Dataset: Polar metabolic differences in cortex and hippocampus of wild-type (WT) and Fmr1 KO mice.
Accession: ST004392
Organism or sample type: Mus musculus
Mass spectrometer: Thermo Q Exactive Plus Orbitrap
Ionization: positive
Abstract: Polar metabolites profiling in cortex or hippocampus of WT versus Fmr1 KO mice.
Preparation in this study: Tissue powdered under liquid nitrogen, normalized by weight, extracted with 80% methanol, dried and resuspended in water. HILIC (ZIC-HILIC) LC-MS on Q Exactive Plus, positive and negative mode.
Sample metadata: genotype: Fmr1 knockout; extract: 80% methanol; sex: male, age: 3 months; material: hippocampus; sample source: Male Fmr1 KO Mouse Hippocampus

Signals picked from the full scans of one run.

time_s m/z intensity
589 285.121 1.6e6
591 233.113 6.8e6
592 223.075 4.5e6
595 447.067 3.3e6
596 260.197 3.1e6
596 105.104 1.6e6
598 735.944 1.3e6
599 105.110 2.3e7
601 104.107 4.0e8
601 508.003 4.1e6
601 621.569 2.0e6
601 735.896 1.3e6
604 205.155 3.7e6
604 828.088 1.4e6
604 710.507 1.3e6
605 709.934 4.2e6
605 710.220 3.4e6
605 709.791 3.3e6
605 621.318 2.9e6
605 103.062 2.1e6
605 621.694 1.7e6
605 203.052 1.5e6
605 709.648 1.4e6
606 212.095 7.6e6
606 710.077 4.5e6
606 710.363 2.2e6
606 827.921 1.2e6
606 104.112 1.2e6
608 405.009 4.4e6
608 104.111 2.5e6
608 422.036 1.3e6
612 327.080 3.8e6
612 621.444 2.4e6
612 291.130 1.4e6
618 364.065 2.8e7
618 152.057 7.7e6
618 828.255 1.1e6
621 631.170 1.6e6
622 350.155 1.0e7
622 175.144 3.8e6
622 287.087 2.5e6
622 158.045 1.5e6
623 305.098 5.6e7
623 148.060 3.8e7
623 366.150 9.3e6
623 242.642 2.8e6
623 243.074 1.5e6
623 102.055 1.4e6
623 263.087 1.3e6
623 269.077 1.2e6
628 277.103 7.8e6
628 261.037 5.7e6
636 203.150 5.3e6
641 132.077 8.0e6
641 355.019 4.3e6
649 613.159 2.3e7
651 307.083 1.4e7
651 308.082 1.2e6
652 132.077 7.4e6
656 188.116 1.3e6
659 263.087 1.5e6
661 86.061 1.6e6
661 245.077 1.4e6
664 444.031 1.1e7
668 322.992 2.3e6
671 988.409 2.2e6
671 934.054 1.5e6
671 933.497 1.2e6
672 988.526 3.4e6
672 988.762 3.0e6
672 933.665 2.4e6
672 988.938 1.8e6
672 988.997 1.3e6
675 988.644 3.9e6
675 988.585 3.8e6
675 988.820 3.1e6
675 933.720 3.1e6
675 933.609 2.2e6
675 988.350 1.6e6
676 988.703 3.2e6
676 988.467 2.9e6
678 189.160 1.6e7
678 933.776 3.1e6
678 988.879 2.3e6
679 933.553 1.7e6
679 884.735 1.3e6
681 933.998 1.6e6
681 884.525 1.3e6
681 884.630 1.2e6
681 884.577 1.2e6
682 464.081 6.0e6
682 132.077 2.9e6
682 884.683 1.6e6
682 884.788 1.5e6
691 716.096 1.4e6
691 715.934 1.2e6
691 739.798 1.2e6
691 739.966 1.1e6
692 739.832 2.1e6
692 715.999 2.0e6
692 716.064 1.5e6
692 716.161 1.4e6
692 765.274 1.3e6
692 765.343 1.2e6
692 716.032 1.2e6
692 792.534 1.2e6
694 792.605 1.4e6
694 693.655 1.2e6
694 693.687 1.2e6
694 116.071 1.2e6
695 739.865 1.4e6
695 765.309 1.2e6
701 341.003 7.3e6
702 322.992 1.2e6
707 161.128 6.7e6
710 144.102 3.0e6
711 161.128 7.9e6
718 523.998 2.6e6
734 147.113 2.9e6
744 157.079 2.3e6
746 157.170 2.1e6
747 84.081 1.6e7
750 147.113 5.3e7
750 246.181 2.2e7
750 232.165 1.9e6
753 130.086 3.7e7
753 84.081 1.8e7
754 148.116 3.5e6
754 191.102 2.8e6
756 157.079 2.0e6
756 129.102 1.8e6
759 322.076 6.0e6
760 344.058 1.7e6
766 175.119 7.7e6
767 123.055 3.5e6
770 137.071 1.5e7
783 157.079 3.8e6
783 104.107 2.4e6
783 185.111 2.1e6
783 215.154 2.0e6
783 155.154 1.8e6
786 116.071 1.1e6
788 175.119 1.1e8
788 158.092 1.8e6
788 176.116 1.6e6
789 130.098 1.4e6
791 219.109 1.9e6
796 160.076 1.2e6
818 189.134 3.1e6
831 118.086 5.3e6
865 175.119 2.1e6
891 157.079 1.9e6
920 74.097 4.2e6
923 118.086 6.4e6
923 113.108 2.2e6
933 113.108 2.1e6
936 123.055 3.0e6
942 171.149 3.5e6
955 123.055 3.0e6
957 88.076 3.9e6
971 113.108 2.2e6
